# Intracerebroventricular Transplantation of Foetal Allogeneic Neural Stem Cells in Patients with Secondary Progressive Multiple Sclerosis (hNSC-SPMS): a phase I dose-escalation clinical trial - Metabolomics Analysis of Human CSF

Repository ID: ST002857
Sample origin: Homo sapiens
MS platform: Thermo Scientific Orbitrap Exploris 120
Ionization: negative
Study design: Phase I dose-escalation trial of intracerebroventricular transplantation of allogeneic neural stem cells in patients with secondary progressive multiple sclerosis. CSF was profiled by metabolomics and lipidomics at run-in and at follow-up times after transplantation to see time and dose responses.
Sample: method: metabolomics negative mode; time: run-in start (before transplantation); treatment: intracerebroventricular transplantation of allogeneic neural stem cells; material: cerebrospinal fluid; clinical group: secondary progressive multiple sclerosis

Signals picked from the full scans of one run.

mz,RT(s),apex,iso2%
593.122,179,1.4e7,30
719.149,179,1.3e7,70
743.194,179,7.6e6,42
683.172,179,5.4e6,37
746.168,179,3.1e6,44
365.265,180,2.4e6,-
521.083,182,8.4e7,26
647.109,182,7.1e7,69
611.133,182,1.8e7,34
674.128,182,1.6e7,31
449.043,182,9.1e6,22
581.104,182,6.0e6,26
729.069,182,3.8e6,54
377.004,182,2.1e6,14
145.963,183,2.2e6,-
597.081,183,1.9e6,-
671.100,183,4.2e6,37
743.139,183,7.8e6,51
779.116,183,4.2e6,80
803.160,183,4.1e6,51
389.309,185,2.5e7,-
375.294,185,2.1e6,-
141.017,185,1.5e6,-
403.306,187,3.4e6,3
379.262,187,1.6e6,33
373.045,187,1.8e6,-
461.080,187,6.1e6,21
587.107,187,3.0e6,59
365.265,188,4.1e6,37
255.233,188,5.1e7,1
585.528,188,5.6e6,7
351.221,188,2.8e6,3
112.986,189,1.9e6,-
707.076,189,4.9e6,76
671.100,189,2.6e6,43
571.112,191,2.6e6,60
281.249,191,3.3e6,-
671.154,193,2.0e6,33
417.322,194,5.3e7,3
393.278,194,3.7e7,31
403.307,194,5.6e6,3
521.083,195,4.2e7,25
647.110,195,2.0e7,65
707.076,195,1.6e7,72
671.100,195,1.2e7,38
611.133,195,7.9e6,33
674.129,195,7.8e6,32
449.043,195,4.4e6,19
581.104,195,3.3e6,24
457.226,195,3.3e6,-
734.095,195,2.6e6,44
746.168,197,6.2e6,46
134.895,198,1.7e6,-
313.078,198,2.1e8,-
645.130,198,1.1e8,67
165.041,198,7.2e7,7
593.122,198,6.3e7,32
239.060,198,4.4e7,10
91.022,198,4.1e7,3
314.078,198,3.7e7,9
315.076,198,3.0e7,5
719.149,198,2.9e7,80
297.047,198,2.8e7,13
223.028,198,1.9e7,10
683.172,198,1.3e7,35
672.149,198,1.1e7,37
166.040,198,7.9e6,-
240.059,198,6.3e6,9
149.010,198,6.1e6,9
655.159,198,5.3e6,32
298.047,198,4.9e6,8
655.123,198,2.9e6,34
224.028,198,2.4e6,7
929.133,198,2.4e6,80
509.362,198,2.3e6,-
653.144,198,2.2e6,26
92.022,198,2.1e6,-
533.406,198,2.0e6,-
893.156,198,1.9e6,74
225.062,198,1.8e6,-
631.078,198,1.6e6,78
141.017,198,1.6e6,-
445.085,199,6.7e7,21
571.111,199,4.8e7,60
535.135,199,9.2e6,28
598.131,199,7.1e6,27
575.105,199,5.2e6,10
373.045,199,3.4e6,-
595.156,199,3.1e6,24
505.106,199,2.9e6,20
671.100,201,3.4e6,35
797.126,201,2.6e6,82
457.226,202,3.6e6,4
417.322,202,1.1e8,4
393.278,202,6.3e7,32
403.306,202,8.3e6,-
715.610,202,2.5e6,13
833.189,203,1.9e6,60
896.185,203,1.8e6,54
873.162,203,2.0e6,20
870.167,204,4.6e6,-
871.164,204,5.7e6,-
743.193,204,4.2e6,42
719.149,204,2.5e6,69
869.166,205,5.9e6,-
743.139,206,2.2e7,51
779.116,206,9.7e6,84
806.135,206,2.8e6,57
365.265,210,3.0e6,37
671.100,212,3.4e6,36
797.126,212,3.2e6,79
941.205,214,2.0e6,98
112.988,217,1.6e6,-
595.102,217,9.2e6,33
721.128,217,8.7e6,75
779.116,218,3.3e6,79
132.868,218,1.6e6,-
123.902,218,1.9e6,-
743.139,219,8.0e6,49
669.121,219,5.9e6,-
705.097,219,1.9e6,68
671.100,220,3.8e7,36
797.126,220,1.5e7,80
116.929,221,6.2e7,-
225.062,221,5.0e6,7
118.927,221,1.8e6,-
793.168,221,5.8e7,80
313.078,221,4.8e7,14
461.116,221,1.3e7,22
533.156,221,8.7e6,19
593.177,221,6.7e6,26
803.197,221,5.9e6,53
820.187,221,3.9e6,44
569.132,221,3.7e6,50
387.097,221,2.3e6,20
817.212,221,1.8e6,49
509.362,221,1.8e6,-
275.054,221,1.5e6,-
239.060,221,2.5e8,10
165.041,221,1.6e8,6
223.028,221,1.0e8,10
240.059,221,3.7e7,7
224.028,221,1.6e7,6
166.040,221,1.5e7,5
149.010,221,1.5e7,-
91.022,221,9.6e6,-
314.077,221,8.6e6,11
297.047,221,6.9e6,14
166.044,221,6.6e6,9
158.939,221,5.3e6,-
150.009,221,1.5e6,-
114.934,221,3.4e6,-
118.927,222,2.1e6,-
721.129,223,1.6e7,73
505.051,223,1.4e6,24
595.102,223,4.9e7,32
685.152,223,2.4e6,46
797.126,223,6.2e6,77
671.100,224,1.9e7,41
743.139,224,3.9e6,44
221.121,224,1.5e6,-
365.265,225,2.5e6,33
389.309,225,3.8e7,3
117.929,225,7.2e6,-
375.294,225,5.0e6,4
533.406,225,4.1e6,7
88.004,225,2.7e6,-
365.218,225,2.1e6,-
305.197,225,1.7e6,7
155.002,226,1.6e6,-
417.322,226,1.8e6,4
134.895,226,2.8e6,-
141.017,228,9.5e6,1
127.001,228,1.8e6,-
89.024,228,1.5e6,-
255.233,228,2.4e6,2
276.875,228,3.0e6,-
103.004,228,1.8e6,-
134.895,229,3.7e6,-
283.264,233,2.7e7,2
194.906,234,4.4e6,-
